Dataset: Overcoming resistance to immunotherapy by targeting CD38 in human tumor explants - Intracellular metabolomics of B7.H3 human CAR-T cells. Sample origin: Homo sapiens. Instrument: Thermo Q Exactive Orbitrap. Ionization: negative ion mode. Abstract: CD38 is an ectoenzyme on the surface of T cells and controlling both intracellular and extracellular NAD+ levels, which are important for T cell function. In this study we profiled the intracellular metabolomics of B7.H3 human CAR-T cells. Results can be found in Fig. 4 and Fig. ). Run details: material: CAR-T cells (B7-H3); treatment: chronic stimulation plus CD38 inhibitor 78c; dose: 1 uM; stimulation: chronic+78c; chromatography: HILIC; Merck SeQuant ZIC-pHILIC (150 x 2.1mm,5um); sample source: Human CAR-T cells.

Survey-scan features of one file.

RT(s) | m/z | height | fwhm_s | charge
527 | 114.019 | 5.5e5 | 15 | -
527 | 162.842 | 5.5e5 | 5 | -
527 | 257.924 | 5.4e5 | 6 | -
527 | 361.007 | 5.0e5 | 8 | -
527 | 291.082 | 5.0e5 | 14 | -
527 | 276.072 | 4.9e5 | 10 | -
527 | 321.003 | 4.4e5 | 7 | -
527 | 275.088 | 4.2e5 | 18 | -
527 | 329.152 | 3.7e5 | 8 | -
527 | 364.118 | 3.4e5 | 9 | -
527 | 262.064 | 3.2e5 | 8 | -
527 | 274.056 | 3.2e5 | 13 | -
527 | 294.179 | 3.1e5 | 40 | -
527 | 318.009 | 3.1e5 | 8 | -
527 | 259.920 | 3.1e5 | 5 | -
527 | 131.035 | 3.1e5 | 9 | -
527 | 313.032 | 3.0e5 | 6 | -
527 | 212.056 | 2.8e5 | 8 | -
527 | 273.038 | 2.7e5 | 5 | -
527 | 141.030 | 2.6e5 | 9 | -
527 | 419.063 | 2.3e5 | 9 | -
527 | 255.014 | 2.2e5 | 12 | -
527 | 255.061 | 2.1e5 | 8 | -
528 | 174.012 | 1.3e6 | 22 | -
528 | 201.051 | 1.1e6 | 10 | -
528 | 201.040 | 1.1e6 | 12 | -
528 | 277.056 | 9.1e5 | 14 | -
528 | 246.056 | 6.8e5 | 22 | -
528 | 237.124 | 6.6e5 | 12 | -
528 | 144.030 | 5.6e5 | 18 | -
528 | 378.072 | 5.0e5 | 10 | -
528 | 243.062 | 4.7e5 | 7 | -
528 | 363.084 | 4.6e5 | 9 | -
528 | 203.014 | 4.3e5 | 8 | -
528 | 162.070 | 4.2e5 | 10 | -
528 | 278.014 | 4.0e5 | 6 | -
528 | 150.886 | 3.9e5 | 8 | -
528 | 440.151 | 3.9e5 | 13 | -
528 | 221.031 | 3.8e5 | 8 | -
528 | 124.988 | 3.8e5 | 23 | -
528 | 141.019 | 3.7e5 | 23 | -
528 | 282.993 | 3.3e5 | 16 | -
528 | 168.030 | 3.3e5 | 10 | -
528 | 73.029 | 3.0e5 | 12 | -
528 | 241.035 | 2.8e5 | 7 | -
528 | 313.003 | 2.8e5 | 8 | -
528 | 335.090 | 2.8e5 | 8 | -
528 | 228.051 | 2.7e5 | 11 | -
528 | 153.019 | 2.6e5 | 12 | -
528 | 162.076 | 2.6e5 | 8 | -
528 | 189.004 | 2.6e5 | 8 | -
528 | 273.061 | 2.4e5 | 9 | -
528 | 220.046 | 2.4e5 | 8 | -
528 | 359.061 | 2.1e5 | 12 | -
528 | 137.024 | 2.0e5 | 21 | -
528 | 243.050 | 1.9e5 | 11 | -
528 | 347.061 | 1.8e5 | 8 | -
528 | 155.035 | 1.8e5 | 24 | -
529 | 162.839 | 1.2e6 | 9 | -
529 | 351.073 | 9.7e5 | 8 | -
529 | 241.046 | 7.4e5 | 9 | -
529 | 170.833 | 5.3e5 | 8 | -
529 | 142.014 | 4.6e5 | 10 | -
529 | 389.984 | 4.3e5 | 9 | -
529 | 168.836 | 3.9e5 | 6 | -
529 | 330.051 | 3.8e5 | 12 | -
529 | 84.951 | 3.7e5 | 8 | -
529 | 257.030 | 3.4e5 | 15 | -
529 | 263.040 | 3.0e5 | 13 | -
529 | 199.024 | 2.9e5 | 14 | -
529 | 198.040 | 2.7e5 | 15 | -
529 | 173.045 | 2.4e5 | 12 | -
529 | 360.970 | 2.2e5 | 9 | -
529 | 172.830 | 2.1e5 | 7 | -
529 | 186.040 | 1.6e5 | 8 | -
529 | 335.025 | 1.6e5 | 8 | -
530 | 331.047 | 1.2e6 | 22 | -
530 | 160.842 | 1.0e6 | 8 | -
530 | 175.024 | 1.0e6 | 13 | -
530 | 82.954 | 7.1e5 | 9 | -
530 | 184.985 | 6.5e5 | 9 | -
530 | 139.051 | 4.6e5 | 15 | -
530 | 125.024 | 3.8e5 | 75 | -
530 | 233.030 | 3.3e5 | 15 | -
530 | 229.035 | 2.7e5 | 14 | -
530 | 169.014 | 2.6e5 | 10 | -
530 | 331.066 | 2.2e5 | 14 | -
530 | 391.981 | 2.2e5 | 7 | -
530 | 166.975 | 1.9e5 | 5 | -
530 | 318.046 | 1.8e5 | 5 | -
530 | 349.077 | 1.5e5 | 12 | -
530 | 375.056 | 1.5e5 | 7 | -
530 | 124.040 | 1.4e5 | 9 | -
531 | 309.046 | 9.2e5 | 7 | -
531 | 170.093 | 6.7e5 | 15 | -
531 | 291.035 | 6.6e5 | 7 | -
531 | 423.089 | 4.5e5 | 8 | -
531 | 165.019 | 4.3e5 | 17 | -
531 | 136.891 | 3.3e5 | 13 | -
531 | 396.046 | 2.3e5 | 6 | -
531 | 287.040 | 2.3e5 | 27 | -
531 | 447.138 | 1.6e5 | 5 | -
532 | 199.804 | 1.2e6 | 7 | -
532 | 391.088 | 1.1e6 | 13 | 1
532 | 307.030 | 7.0e5 | 7 | -
532 | 154.014 | 4.5e5 | 29 | -
532 | 164.836 | 3.5e5 | 7 | -
532 | 395.094 | 3.3e5 | 6 | -
532 | 353.035 | 3.2e5 | 8 | -
532 | 115.040 | 2.3e5 | 15 | -
532 | 201.802 | 2.2e5 | 10 | -
532 | 128.983 | 2.2e5 | 23 | -
532 | 215.056 | 2.1e5 | 17 | -
532 | 279.035 | 1.7e5 | 7 | -
532 | 289.020 | 1.5e5 | 6 | -
533 | 222.998 | 1.2e6 | 13 | -
533 | 337.105 | 1.0e6 | 7 | -
533 | 134.865 | 8.0e5 | 15 | -
533 | 196.025 | 5.0e5 | 11 | -
533 | 136.863 | 4.5e5 | 8 | -
533 | 224.995 | 4.3e5 | 8 | -
533 | 143.035 | 4.3e5 | 25 | -
533 | 74.962 | 3.7e5 | 9 | -
533 | 228.964 | 3.4e5 | 5 | -
533 | 336.109 | 3.3e5 | 6 | -
533 | 364.068 | 3.3e5 | 22 | -
533 | 325.041 | 3.1e5 | 10 | -
533 | 152.995 | 2.9e5 | 13 | -
533 | 100.004 | 2.3e5 | 16 | -
533 | 181.027 | 1.9e5 | 8 | -
533 | 341.036 | 1.8e5 | 5 | -
533 | 363.073 | 1.7e5 | 6 | -
533 | 152.035 | 1.5e5 | 15 | -
535 | 226.048 | 5.6e5 | 9 | -
535 | 319.047 | 4.6e5 | 7 | -
535 | 405.095 | 3.8e5 | 6 | -
535 | 348.073 | 3.6e5 | 8 | -
535 | 192.988 | 3.1e5 | 9 | -
535 | 293.068 | 2.9e5 | 16 | -
535 | 279.052 | 2.7e5 | 22 | -
535 | 380.063 | 2.4e5 | 6 | -
535 | 219.070 | 2.3e5 | 9 | -
535 | 347.042 | 2.3e5 | 17 | -
536 | 308.066 | 1.0e6 | 13 | -
536 | 352.056 | 9.6e5 | 14 | -
536 | 179.019 | 8.2e5 | 18 | -
536 | 397.109 | 6.0e5 | 8 | -
536 | 164.983 | 5.2e5 | 9 | -
536 | 327.056 | 3.7e5 | 13 | -
536 | 468.116 | 2.2e5 | 6 | -
536 | 270.017 | 2.1e5 | 17 | -
536 | 241.072 | 2.0e5 | 5 | -
537 | 294.082 | 1.1e6 | 11 | 1
537 | 301.067 | 2.4e5 | 25 | -
537 | 409.079 | 2.4e5 | 14 | -
537 | 257.077 | 2.3e5 | 13 | -
538 | 357.067 | 6.6e5 | 15 | -
538 | 369.044 | 5.9e5 | 9 | -
538 | 190.040 | 5.1e5 | 10 | -
538 | 270.013 | 3.9e5 | 12 | -
538 | 202.996 | 3.3e5 | 12 | -
538 | 288.119 | 2.1e5 | 7 | -
538 | 170.985 | 1.6e5 | 15 | -
539 | 75.008 | 1.2e6 | 9 | -
539 | 373.044 | 1.1e6 | 8 | 1
539 | 334.058 | 6.4e5 | 13 | -
539 | 84.770 | 5.2e5 | 9 | -
539 | 361.055 | 5.2e5 | 8 | -
539 | 329.072 | 3.8e5 | 13 | -
539 | 157.123 | 3.0e5 | 107 | -
539 | 271.017 | 2.4e5 | 7 | -
539 | 451.021 | 2.4e5 | 7 | -
539 | 382.067 | 2.0e5 | 14 | -
539 | 195.051 | 1.9e5 | 10 | -
539 | 140.035 | 1.4e5 | 7 | -
540 | 345.067 | 8.0e5 | 13 | -
540 | 541.099 | 7.5e5 | 8 | -
540 | 442.050 | 4.6e5 | 12 | -
540 | 163.113 | 3.6e5 | 464 | -
540 | 549.084 | 3.4e5 | 7 | -
540 | 428.094 | 3.4e5 | 9 | -
540 | 417.050 | 3.4e5 | 12 | -
540 | 513.107 | 3.3e5 | 6 | -
540 | 72.993 | 3.0e5 | 14 | -
540 | 479.084 | 2.5e5 | 13 | -
540 | 355.034 | 2.2e5 | 7 | -
540 | 317.050 | 2.0e5 | 29 | -
540 | 274.037 | 1.9e5 | 6 | -
540 | 379.049 | 1.8e5 | 14 | -
540 | 451.089 | 1.7e5 | 14 | -
540 | 144.975 | 1.6e5 | 42 | -
540 | 392.063 | 1.6e5 | 9 | -
540 | 101.004 | 1.6e5 | 6 | -
540 | 206.996 | 1.6e5 | 10 | -
540 | 729.131 | 1.4e5 | 7 | -
540 | 488.982 | 1.4e5 | 6 | -
540 | 91.740 | 1.4e5 | 9 | -
541 | 265.036 | 5.6e5 | 14 | -
541 | 165.051 | 5.2e5 | 13 | -
541 | 227.014 | 3.3e5 | 14 | -
541 | 263.021 | 3.2e5 | 13 | -
541 | 497.094 | 2.3e5 | 13 | -
541 | 457.043 | 2.3e5 | 8 | -
541 | 271.010 | 2.1e5 | 14 | -
541 | 248.973 | 1.9e5 | 29 | -
541 | 239.019 | 1.9e5 | 7 | -
541 | 225.007 | 1.9e5 | 9 | -
541 | 133.040 | 1.6e5 | 12 | -
541 | 312.065 | 1.6e5 | 11 | -
541 | 171.996 | 1.4e5 | 21 | -
543 | 443.047 | 9.1e5 | 12 | 1
543 | 383.063 | 6.5e5 | 13 | -
543 | 375.051 | 3.8e5 | 10 | -
543 | 165.065 | 2.8e5 | 16 | -
543 | 290.099 | 2.1e5 | 30 | -
543 | 109.040 | 2.0e5 | 72 | -
543 | 402.115 | 1.9e5 | 13 | -
543 | 262.056 | 1.8e5 | 17 | -
543 | 380.063 | 1.5e5 | 7 | -
544 | 325.058 | 4.7e5 | 13 | -
544 | 137.035 | 2.7e5 | 18 | -
544 | 380.088 | 2.6e5 | 7 | -
544 | 299.052 | 2.1e5 | 10 | -
544 | 188.025 | 2.1e5 | 10 | -
545 | 352.093 | 4.4e5 | 9 | -
545 | 162.960 | 3.3e5 | 17 | -
545 | 351.092 | 3.3e5 | 12 | -
545 | 80.012 | 3.1e5 | 109 | -
545 | 227.067 | 2.5e5 | 13 | -
545 | 292.986 | 1.8e5 | 7 | -
545 | 365.072 | 1.4e5 | 12 | -
546 | 381.084 | 8.7e5 | 8 | -
546 | 345.994 | 6.7e5 | 10 | -
546 | 521.024 | 2.9e5 | 14 | -
546 | 407.083 | 2.9e5 | 28 | -
546 | 416.982 | 2.2e5 | 6 | -
546 | 411.095 | 2.1e5 | 14 | -
546 | 122.967 | 2.0e5 | 27 | -
546 | 449.076 | 1.9e5 | 7 | -
546 | 149.994 | 1.8e5 | 96 | -
546 | 377.053 | 1.6e5 | 6 | -
546 | 207.050 | 1.6e5 | 10 | -
546 | 209.020 | 1.6e5 | 7 | -
546 | 403.051 | 1.5e5 | 21 | -
546 | 291.072 | 1.4e5 | 10 | -
547 | 335.061 | 1.2e6 | 10 | -
547 | 365.002 | 1.1e6 | 14 | 1
547 | 155.993 | 1.1e6 | 12 | -
547 | 249.025 | 9.3e5 | 15 | -
547 | 166.054 | 8.9e5 | 97 | -
547 | 151.051 | 5.3e5 | 12 | -
547 | 169.061 | 4.2e5 | 16 | -
547 | 103.999 | 3.9e5 | 30 | -
547 | 424.968 | 3.3e5 | 7 | -
547 | 242.030 | 3.0e5 | 12 | -
547 | 161.045 | 3.0e5 | 21 | -
547 | 364.005 | 2.8e5 | 10 | -
547 | 330.051 | 2.7e5 | 9 | -
547 | 271.056 | 2.7e5 | 16 | -
547 | 419.063 | 2.4e5 | 10 | -
547 | 371.062 | 2.1e5 | 13 | -
547 | 229.046 | 2.0e5 | 12 | -
547 | 409.025 | 2.0e5 | 10 | -
547 | 206.030 | 1.7e5 | 24 | -
547 | 168.836 | 1.6e5 | 7 | -
547 | 331.066 | 1.5e5 | 10 | -
548 | 435.078 | 1.2e6 | 13 | 1
548 | 100.985 | 1.1e6 | 185 | -
548 | 331.047 | 9.8e5 | 10 | 1
548 | 232.924 | 5.6e5 | 17 | -
548 | 377.072 | 5.0e5 | 10 | 1
548 | 208.934 | 4.6e5 | 12 | -
548 | 265.056 | 4.4e5 | 16 | -
548 | 194.905 | 3.2e5 | 9 | -
548 | 179.056 | 2.8e5 | 15 | -
548 | 170.833 | 2.4e5 | 7 | -
548 | 282.993 | 2.3e5 | 12 | -
548 | 283.029 | 2.2e5 | 10 | -
548 | 210.931 | 2.1e5 | 8 | -
548 | 223.045 | 1.9e5 | 17 | -
548 | 199.072 | 1.8e5 | 10 | -
548 | 149.035 | 1.4e5 | 10 | -
548 | 127.040 | 1.4e5 | 20 | -
550 | 203.019 | 8.3e5 | 10 | -
550 | 249.061 | 1.8e5 | 16 | -
550 | 361.007 | 1.7e5 | 10 | -
550 | 286.911 | 1.4e5 | 10 | -
550 | 241.035 | 1.4e5 | 16 | -
551 | 303.035 | 2.5e5 | 19 | -
552 | 363.056 | 3.3e5 | 14 | -
552 | 360.970 | 2.2e5 | 9 | -
552 | 205.035 | 1.5e5 | 14 | -
553 | 321.080 | 8.1e5 | 16 | 1
553 | 346.055 | 5.7e5 | 12 | 1
553 | 144.030 | 2.5e5 | 29 | -
553 | 336.898 | 2.2e5 | 14 | -
553 | 333.045 | 2.0e5 | 20 | -
553 | 279.035 | 1.8e5 | 15 | -
553 | 288.949 | 1.7e5 | 10 | -
553 | 491.084 | 1.6e5 | 13 | -
553 | 353.036 | 1.6e5 | 17 | -
554 | 390.981 | 6.3e5 | 10 | -
554 | 372.970 | 4.4e5 | 12 | -
554 | 364.985 | 3.6e5 | 8 | -
554 | 442.962 | 2.6e5 | 9 | -
554 | 236.987 | 2.6e5 | 15 | -
554 | 371.046 | 2.3e5 | 17 | -
554 | 314.965 | 2.0e5 | 12 | -
554 | 130.014 | 1.9e5 | 34 | -
554 | 468.958 | 1.7e5 | 9 | -
555 | 188.020 | 6.8e5 | 13 | -
555 | 395.083 | 4.2e5 | 13 | -
555 | 405.067 | 2.1e5 | 14 | -
555 | 332.975 | 1.9e5 | 10 | -
557 | 121.029 | 5.8e5 | 74 | -
557 | 127.051 | 5.8e5 | 9 | -
557 | 130.998 | 4.7e5 | 22 | -
557 | 230.066 | 4.5e5 | 12 | -
557 | 294.993 | 3.5e5 | 15 | -
557 | 199.036 | 3.4e5 | 9 | -
557 | 292.058 | 3.3e5 | 7 | -
557 | 349.077 | 2.8e5 | 14 | -
557 | 276.931 | 1.9e5 | 15 | -
557 | 171.041 | 1.8e5 | 19 | -
557 | 194.993 | 1.7e5 | 12 | -
557 | 313.112 | 1.7e5 | 5 | -
558 | 383.046 | 1.2e6 | 13 | 1
558 | 540.052 | 8.3e5 | 13 | 1
558 | 126.019 | 3.3e5 | 17 | -
558 | 195.051 | 3.1e5 | 10 | -
558 | 307.078 | 2.9e5 | 10 | -
558 | 108.012 | 1.7e5 | 9 | -
559 | 289.067 | 1.5e5 | 13 | -
559 | 191.010 | 1.4e5 | 10 | -
560 | 364.051 | 5.4e5 | 9 | -
560 | 214.048 | 4.2e5 | 13 | -
560 | 325.041 | 3.2e5 | 19 | -
560 | 80.965 | 2.4e5 | 31 | -
560 | 124.002 | 1.7e5 | 13 | -
560 | 338.016 | 1.6e5 | 8 | -
560 | 787.119 | 1.5e5 | 5 | -
561 | 341.072 | 4.1e5 | 19 | -
561 | 355.051 | 3.8e5 | 38 | -
561 | 231.062 | 3.3e5 | 14 | -
561 | 163.999 | 2.9e5 | 14 | -
561 | 112.988 | 2.6e5 | 10 | -
561 | 239.139 | 1.6e5 | 109 | -
562 | 271.003 | 1.3e6 | 10 | -
562 | 249.021 | 3.3e5 | 7 | -
562 | 429.047 | 2.6e5 | 10 | -
562 | 79.957 | 1.8e5 | 8 | -
562 | 471.025 | 1.7e5 | 19 | -
562 | 218.066 | 1.7e5 | 10 | -
562 | 330.979 | 1.6e5 | 20 | -
563 | 349.058 | 1.0e6 | 14 | 1
563 | 391.051 | 8.0e5 | 10 | -
563 | 125.006 | 2.9e5 | 9 | -
563 | 411.077 | 2.9e5 | 16 | -
563 | 327.056 | 1.8e5 | 17 | -
563 | 421.062 | 1.4e5 | 17 | -
565 | 321.013 | 7.3e5 | 9 | -
565 | 365.036 | 7.2e5 | 14 | -
565 | 175.037 | 5.4e5 | 13 | -
565 | 369.056 | 4.9e5 | 22 | -
565 | 319.047 | 4.2e5 | 14 | -
565 | 113.035 | 4.1e5 | 8 | -
565 | 394.062 | 2.5e5 | 21 | -
565 | 357.027 | 2.1e5 | 12 | -
565 | 469.017 | 2.0e5 | 12 | -
565 | 337.995 | 1.5e5 | 13 | -
565 | 418.000 | 1.5e5 | 8 | -
565 | 277.990 | 1.4e5 | 15 | -
566 | 374.041 | 1.2e6 | 13 | -
566 | 253.001 | 1.0e6 | 15 | -
566 | 189.003 | 6.2e5 | 20 | -
566 | 123.902 | 4.8e5 | 37 | -
566 | 333.027 | 4.5e5 | 23 | -
566 | 346.046 | 4.2e5 | 9 | -
566 | 350.049 | 3.8e5 | 8 | -
566 | 546.109 | 3.6e5 | 9 | -
566 | 345.026 | 3.3e5 | 15 | -
566 | 347.025 | 2.9e5 | 21 | -
566 | 391.032 | 2.7e5 | 19 | -
566 | 520.034 | 2.7e5 | 9 | 1
566 | 167.046 | 2.2e5 | 30 | -
566 | 265.019 | 2.0e5 | 13 | -
566 | 254.015 | 2.0e5 | 22 | -
566 | 93.034 | 1.8e5 | 86 | -
566 | 125.900 | 1.8e5 | 27 | -
566 | 334.046 | 1.6e5 | 14 | -
566 | 436.023 | 1.4e5 | 7 | -
567 | 222.043 | 1.0e6 | 10 | -
567 | 278.002 | 9.1e5 | 13 | -
567 | 113.024 | 6.7e5 | 16 | -
567 | 112.988 | 4.8e5 | 10 | -
567 | 372.030 | 4.7e5 | 12 | -
567 | 437.019 | 4.6e5 | 9 | -
567 | 393.048 | 4.0e5 | 13 | -
567 | 200.024 | 3.4e5 | 13 | -
567 | 355.979 | 3.0e5 | 20 | -
